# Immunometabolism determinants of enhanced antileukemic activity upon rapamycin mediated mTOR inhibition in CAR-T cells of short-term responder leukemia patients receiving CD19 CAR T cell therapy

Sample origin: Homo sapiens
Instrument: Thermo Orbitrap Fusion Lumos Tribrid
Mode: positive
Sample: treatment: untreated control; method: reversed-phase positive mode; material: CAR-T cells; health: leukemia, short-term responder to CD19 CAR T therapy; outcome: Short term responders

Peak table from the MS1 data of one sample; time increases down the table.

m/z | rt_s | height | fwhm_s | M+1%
400.0508 | 72 | 9.1e5 | 2 | -
193.9300 | 72 | 8.5e5 | 2 | -
347.8492 | 72 | 8.4e5 | 3 | -
215.9117 | 72 | 6.6e5 | 3 | -
295.8780 | 72 | 5.9e5 | 2 | -
137.1324 | 72 | 5.9e5 | 12 | -
289.9448 | 72 | 5.6e5 | 2 | -
323.0114 | 72 | 5.1e5 | 3 | -
378.0686 | 72 | 5.1e5 | 2 | -
291.9071 | 72 | 5.1e5 | 2 | -
252.9186 | 72 | 5.0e5 | 2 | -
414.8838 | 72 | 4.8e5 | 3 | -
332.8848 | 72 | 4.7e5 | 3 | -
210.9327 | 72 | 4.7e5 | 2 | -
290.0013 | 72 | 4.6e5 | 2 | -
258.8881 | 72 | 4.2e5 | 2 | -
225.0160 | 72 | 4.0e5 | 3 | -
267.8831 | 72 | 4.0e5 | 2 | -
127.0390 | 72 | 3.6e5 | 7 | -
276.8988 | 72 | 3.5e5 | 3 | -
172.9523 | 72 | 3.5e5 | 2 | -
416.8730 | 72 | 3.5e5 | 3 | -
291.1186 | 72 | 3.3e5 | 4 | -
145.0496 | 72 | 3.3e5 | 10 | -
250.8802 | 72 | 2.8e5 | 2 | -
445.8262 | 72 | 1.6e6 | 3 | 33
240.9251 | 72 | 1.6e6 | 3 | -
382.8655 | 72 | 1.0e6 | 8 | -
467.8079 | 72 | 8.4e5 | 5 | -
278.8808 | 72 | 8.0e5 | 3 | -
436.8787 | 72 | 7.8e5 | 3 | -
158.9220 | 72 | 7.1e5 | 3 | -
164.9300 | 72 | 6.5e5 | 7 | -
218.9431 | 72 | 6.2e5 | 4 | -
458.8608 | 72 | 5.6e5 | 2 | -
283.0189 | 72 | 4.7e5 | 4 | -
356.8650 | 72 | 4.5e5 | 3 | -
430.8615 | 72 | 4.2e5 | 3 | -
398.8395 | 72 | 4.2e5 | 5 | -
436.8312 | 72 | 3.9e5 | 3 | -
534.8554 | 72 | 3.6e5 | 4 | -
360.8837 | 72 | 3.6e5 | 3 | -
489.7899 | 72 | 3.5e5 | 11 | -
556.8368 | 72 | 3.4e5 | 4 | -
654.8142 | 72 | 3.3e5 | 2 | -
121.9661 | 72 | 2.9e5 | 7 | -
370.8393 | 72 | 2.8e5 | 8 | -
338.9017 | 73 | 8.2e5 | 4 | -
100.9883 | 73 | 5.6e5 | 3 | -
335.0738 | 73 | 3.0e5 | 5 | -
414.8971 | 73 | 3.0e5 | 4 | -
139.0753 | 74 | 2.9e5 | 11 | -
195.0029 | 74 | 4.8e5 | 8 | -
292.1029 | 75 | 9.2e5 | 6 | -
173.0210 | 75 | 8.6e5 | 8 | -
347.0940 | 75 | 5.0e5 | 6 | -
146.1176 | 75 | 1.6e6 | 5 | 7
121.9661 | 75 | 8.9e5 | 4 | -
123.9643 | 75 | 4.7e5 | 5 | -
269.2485 | 75 | 4.5e5 | 202 | -
103.9555 | 75 | 4.2e5 | 5 | -
427.0950 | 77 | 1.0e6 | 5 | 18
146.9978 | 77 | 3.1e5 | 6 | -
276.1190 | 77 | 2.8e5 | 6 | -
172.9564 | 77 | 3.3e5 | 14 | -
252.1442 | 78 | 3.3e5 | 17 | -
131.9297 | 80 | 6.1e5 | 7 | -
346.0410 | 80 | 6.3e5 | 6 | -
135.9453 | 81 | 4.0e5 | 6 | -
116.9661 | 81 | 3.3e5 | 7 | -
134.1175 | 81 | 3.0e5 | 4 | -
134.0270 | 81 | 2.8e5 | 4 | -
123.0804 | 82 | 5.4e5 | 14 | -
125.9862 | 83 | 3.6e5 | 4 | -
120.9661 | 83 | 5.5e5 | 6 | -
118.9426 | 84 | 7.0e5 | 3 | -
137.1325 | 84 | 6.1e5 | 8 | -
116.0706 | 84 | 5.6e5 | 5 | -
229.9069 | 84 | 2.9e5 | 16 | -
193.9300 | 85 | 6.6e5 | 13 | -
215.9117 | 85 | 5.0e5 | 15 | -
154.9417 | 85 | 2.7e5 | 12 | -
128.0192 | 86 | 4.8e5 | 5 | -
172.9523 | 86 | 3.1e5 | 12 | -
274.0922 | 86 | 3.0e5 | 5 | -
210.9328 | 86 | 2.8e5 | 9 | -
238.9278 | 87 | 6.2e5 | 10 | -
196.9325 | 87 | 5.0e5 | 12 | -
219.0977 | 87 | 4.9e5 | 4 | -
144.9822 | 87 | 5.7e5 | 11 | -
118.0862 | 88 | 1.5e6 | 4 | -
153.1274 | 88 | 1.1e6 | 153 | -
137.1325 | 88 | 6.7e5 | 32 | 12
225.0607 | 88 | 4.0e5 | 38 | -
227.2191 | 88 | 3.5e5 | 36 | -
118.9426 | 89 | 1.1e6 | 5 | -
128.9507 | 89 | 6.8e5 | 8 | -
278.1234 | 89 | 5.6e5 | 6 | 13
139.0754 | 89 | 3.1e5 | 14 | -
157.0108 | 90 | 4.2e5 | 4 | -
